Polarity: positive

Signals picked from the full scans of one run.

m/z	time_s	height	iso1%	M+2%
550.537	980	4.8e1	-	-
648.649	980	3.1e1	-	-
652.661	980	2.3e1	-	-
928.263	980	1.2e1	-	-
592.572	980	3.8e1	-	-
548.520	980	2.7e1	-	-
607.599	980	2.4e1	-	-
680.676	980	1.7e1	-	-
675.643	980	1.5e1	-	-
665.663	980	1.5e1	-	-
517.457	980	1.0e1	-	-
110.019	980	9.1e0	-	-
630.601	981	3.1e1	-	-
184.989	981	4.7e1	-	-
619.583	981	2.3e1	-	-
660.645	981	2.2e1	-	-
645.606	981	2.1e1	-	-
520.479	981	1.6e1	-	-
433.240	981	1.2e1	-	-
554.547	982	3.3e1	-	-
576.553	982	3.5e1	-	-
588.550	982	2.9e1	-	-
406.331	982	2.6e1	-	-
660.631	982	2.6e1	-	-
734.740	982	1.2e1	-	-
693.724	982	9.1e0	-	-
338.347	983	5.8e1	-	-
596.611	983	2.8e1	-	-
182.190	983	2.7e1	-	-
664.656	983	2.4e1	-	-
662.645	983	2.4e1	-	-
140.995	983	2.3e1	-	-
658.619	983	2.1e1	-	-
690.695	983	1.8e1	-	-
541.557	983	1.2e1	-	-
568.453	983	7.1e0	-	-
562.533	983	3.1e1	-	-
616.579	983	2.6e1	-	-
141.960	983	2.4e1	-	-
217.105	983	2.0e1	-	-
170.095	983	1.7e1	-	-
620.619	984	4.5e1	-	-
215.127	984	1.9e1	-	-
659.604	984	1.6e1	-	-
837.599	984	1.4e1	-	-
526.429	984	1.2e1	-	-
500.509	984	1.0e1	-	-
726.692	984	9.1e0	-	-
568.582	984	3.9e1	-	-
574.537	984	2.8e1	-	-
546.508	984	1.8e1	-	-
728.686	984	1.0e1	-	-
643.297	985	5.0e1	-	-
721.377	985	4.2e1	-	-
632.599	985	3.5e1	-	-
579.568	985	3.2e1	-	-
552.542	985	3.0e1	-	-
549.510	985	1.9e1	-	-
186.982	985	1.5e1	-	-
592.586	985	4.3e1	55	-
124.086	985	1.2e1	-	-
617.571	986	2.1e1	-	-
688.675	986	1.9e1	-	-
587.518	986	1.7e1	-	-
586.497	986	1.5e1	-	-
529.443	986	9.1e0	-	-
146.981	986	3.6e1	-	-
678.684	986	2.1e1	-	-
651.671	986	1.6e1	-	-
407.335	986	9.1e0	-	-
338.340	987	5.6e1	30	-
580.571	987	4.2e1	-	-
102.128	987	3.9e1	-	-
184.988	987	3.5e1	-	-
522.498	987	2.7e1	-	-
635.618	987	2.4e1	-	-
639.576	987	1.1e1	-	-
576.543	987	3.6e1	-	-
540.550	987	2.8e1	-	-
676.682	987	2.0e1	-	-
615.554	987	1.9e1	-	-
111.520	987	1.4e1	-	-
597.507	987	1.2e1	-	-
100.015	987	8.1e0	-	-
112.522	987	7.5e0	-	-
422.385	987	6.2e0	-	-
594.596	988	4.3e1	-	-
552.552	989	3.9e1	-	-
613.178	989	3.3e1	-	-
273.168	989	3.1e1	-	-
650.647	989	2.8e1	-	-
556.581	989	1.4e1	-	-
689.664	989	1.6e1	-	-
641.211	989	1.4e1	-	-
105.957	989	1.4e1	-	-
509.478	989	1.3e1	-	-
570.587	989	1.3e1	-	-
622.626	990	3.0e1	-	-
581.584	990	2.7e1	-	-
646.629	990	2.3e1	-	-
